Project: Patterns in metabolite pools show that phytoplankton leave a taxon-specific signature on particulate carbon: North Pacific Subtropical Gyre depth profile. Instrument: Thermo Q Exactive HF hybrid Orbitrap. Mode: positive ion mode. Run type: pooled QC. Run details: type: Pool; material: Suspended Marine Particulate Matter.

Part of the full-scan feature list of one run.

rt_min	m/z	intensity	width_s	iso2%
9.69	256.227	2.4e4	7	-
9.69	111.021	2.1e5	7	-
9.69	141.984	2.4e4	8	-
9.71	91.030	6.2e4	6	-
9.71	216.096	4.2e4	8	-
9.71	325.201	3.9e4	4	-
9.71	183.989	2.1e4	3	-
9.71	269.212	2.0e4	6	-
9.73	337.105	7.5e4	3	-
9.73	313.235	3.7e4	4	-
9.73	335.222	2.6e4	4	-
9.73	321.131	1.5e5	3	-
9.73	149.060	9.9e4	4	-
9.75	230.248	5.6e4	3	-
9.76	304.285	2.1e4	3	-
9.78	293.211	1.4e5	3	-
9.78	275.164	7.5e4	3	-
9.78	257.154	5.6e4	3	-
9.78	474.210	4.7e4	5	-
9.78	216.096	4.1e4	14	-
9.78	315.196	3.4e4	3	-
9.78	317.211	3.1e4	4	-
9.78	357.147	2.8e4	5	-
9.78	99.014	2.6e4	16	-
9.79	449.156	2.0e4	4	-
9.79	433.259	2.0e4	3	-
9.81	141.984	2.3e4	2	-
9.81	131.035	2.1e4	11	-
9.82	111.021	2.1e5	6	-
9.82	291.253	4.9e4	3	-
9.82	299.034	3.9e4	3	-
9.82	249.185	3.4e4	5	-
9.82	199.988	2.2e5	5	-
9.82	156.991	8.7e4	56	-
9.82	313.235	5.8e4	3	-
9.82	308.280	2.4e4	3	-
9.82	297.261	2.1e4	2	-
9.83	299.258	3.3e4	3	-
9.83	267.196	3.2e4	5	-
9.84	275.201	6.2e4	5	-
9.84	141.984	2.4e4	5	-
9.85	109.522	2.8e5	404	-
9.85	111.021	1.9e5	1	-
9.85	289.180	4.8e4	3	-
9.85	209.154	2.3e4	8	-
9.85	131.035	2.1e4	3	-
9.85	234.162	2.0e4	3	-
9.86	141.047	5.1e4	2	-
9.86	204.139	4.6e4	4	-
9.86	127.050	3.2e4	4	-
9.86	271.170	1.9e4	3	-
9.87	109.023	2.0e5	423	-
9.87	99.014	2.1e4	16	-
9.88	98.985	7.9e4	683	-
9.89	200.201	5.3e4	4	-
9.92	333.206	3.7e4	4	-
9.92	141.984	2.0e4	5	-
9.94	111.021	2.1e5	13	-
9.94	91.030	6.6e4	3	-
9.95	123.049	1.9e5	316	-
9.96	111.021	1.6e5	2	-
9.96	277.180	1.3e5	3	-
9.96	295.191	9.7e4	3	-
9.96	372.275	7.3e4	3	-
9.97	349.199	3.4e4	3	-
9.98	274.036	4.5e4	6	-
9.98	167.994	2.3e4	7	-
10.00	91.030	6.3e4	4	-
10.00	131.035	2.3e4	6	-
10.00	141.984	2.2e4	3	-
10.02	315.196	1.5e5	3	-
10.02	273.185	2.3e4	3	-
10.03	291.196	3.9e4	3	-
10.03	123.046	3.2e4	15	-
10.04	614.412	4.4e4	5	-
10.04	455.241	2.1e4	2	-
10.04	277.133	2.0e4	2	-
10.05	433.259	2.7e5	2	-
10.05	401.233	8.7e4	3	-
10.05	141.984	2.3e4	5	-
10.05	373.238	2.2e4	3	-
10.05	199.988	2.2e5	16	-
10.05	216.096	4.3e4	9	-
10.06	188.564	6.3e4	26	-
10.07	279.159	5.1e4	5	-
10.08	111.021	2.2e5	5	-
10.08	141.047	1.9e5	2	-
10.08	127.039	8.1e4	2	-
10.08	127.050	6.7e4	2	-
10.08	126.055	2.4e4	2	-
10.08	98.061	2.1e4	3	-
10.09	147.031	4.2e4	305	-
10.09	333.206	2.1e4	4	-
10.10	251.201	3.5e5	2	-
10.10	291.193	1.2e5	2	-
10.10	275.220	1.2e5	2	13
10.10	314.269	7.8e4	3	-
10.10	195.109	5.7e4	2	-
10.10	215.623	5.5e4	2	-
10.10	364.157	2.5e4	2	-
10.10	348.185	2.4e4	2	-
10.10	131.035	2.2e4	7	-
10.10	214.064	2.0e4	21	-
10.11	166.991	2.5e4	345	-
10.12	302.306	3.0e4	3	-
10.13	91.030	7.0e4	4	-
10.13	255.232	3.2e4	11	-
10.14	131.035	2.0e4	2	-
10.16	111.021	2.1e5	9	-
10.16	398.227	5.7e4	3	-
10.16	259.165	4.9e4	3	-
10.16	382.253	4.2e4	3	-
10.16	197.020	3.1e4	260	-
10.17	216.096	4.3e4	4	-
10.17	123.046	3.1e4	5	-
10.17	421.302	2.8e4	3	-
10.17	225.185	2.4e4	7	-
10.18	488.226	2.9e4	4	-
10.18	371.163	2.7e4	4	-
10.18	291.196	2.4e4	4	-
10.19	199.988	2.0e5	4	-
10.19	214.253	7.4e4	4	-
10.19	450.285	2.3e4	2	-
10.20	307.227	2.7e5	3	-
10.20	370.296	9.9e4	3	-
10.20	347.220	7.8e4	3	-
10.20	289.216	6.1e4	3	-
10.20	331.246	3.2e4	3	-
10.20	355.227	2.8e4	3	-
10.20	99.014	2.3e4	9	-
10.20	478.317	2.2e4	2	-
10.20	141.984	2.3e4	11	-
10.21	127.039	2.0e5	2	-
10.21	224.012	6.6e4	54	-
10.21	141.047	6.1e4	2	-
10.21	216.095	4.5e4	5	-
10.21	110.060	4.0e4	2	-
10.21	124.040	3.2e4	3	-
10.21	183.989	2.7e4	57	-
10.21	111.044	2.5e4	2	-
10.21	113.024	2.4e4	2	-
10.21	131.035	2.1e4	7	-
10.22	256.264	2.7e4	5	-
10.23	277.180	3.0e5	3	-
10.23	221.117	9.3e4	3	-
10.23	147.044	4.5e4	3	-
10.23	123.046	3.0e4	4	-
10.23	259.169	2.2e4	3	-
10.24	91.030	6.7e4	6	-
10.24	110.519	5.0e4	347	-
10.24	165.055	2.4e4	3	-
10.25	195.020	4.3e4	289	-
10.25	221.154	2.1e4	5	-
10.25	433.259	2.5e5	3	4
10.25	216.096	3.5e4	5	-
10.25	415.248	2.8e4	3	-
10.27	301.216	2.6e4	3	-
10.28	399.251	2.4e5	3	-
10.29	110.522	2.9e5	460	-
10.29	194.022	3.0e4	315	-
10.30	305.269	1.5e5	3	-
10.30	311.277	6.8e4	3	-
10.30	297.058	6.8e4	4	-
10.30	131.035	2.5e4	3	-
10.31	327.251	1.5e5	3	-
10.31	322.295	8.9e4	3	-
10.31	116.053	7.7e4	3	-
10.31	283.224	6.8e4	3	-
10.31	350.327	3.0e4	2	-
10.32	261.243	9.8e4	3	-
10.32	307.227	8.7e4	4	-
10.32	267.251	5.4e4	3	11
10.32	216.095	3.7e4	13	-
10.32	349.295	2.2e4	3	-
10.32	123.046	3.0e4	6	-
10.32	366.322	2.2e4	3	-
10.33	349.162	1.0e5	3	-
10.33	163.075	8.2e4	3	-
10.33	141.984	2.3e4	5	-
10.33	388.212	2.0e4	3	-
10.34	111.021	2.2e5	7	-
10.34	365.136	4.6e4	3	-
10.34	343.154	2.4e4	3	-
10.34	110.521	8.4e4	365	-
10.37	293.175	5.4e4	3	-
10.37	301.216	3.4e4	3	-
10.38	141.984	2.2e4	4	-
10.39	199.988	1.9e5	15	-
10.39	91.030	7.0e4	6	-
10.39	672.454	4.2e4	4	-
10.39	271.227	1.0e5	6	-
10.41	415.248	2.8e4	3	-
10.44	111.021	2.0e5	11	-
10.46	249.185	3.5e5	3	-
10.46	127.039	5.4e4	2	-
10.46	364.249	2.0e4	5	-
10.48	91.030	6.7e4	3	-
10.49	321.243	2.5e5	3	-
10.50	380.301	3.1e4	7	-
10.50	138.995	5.7e4	415	-
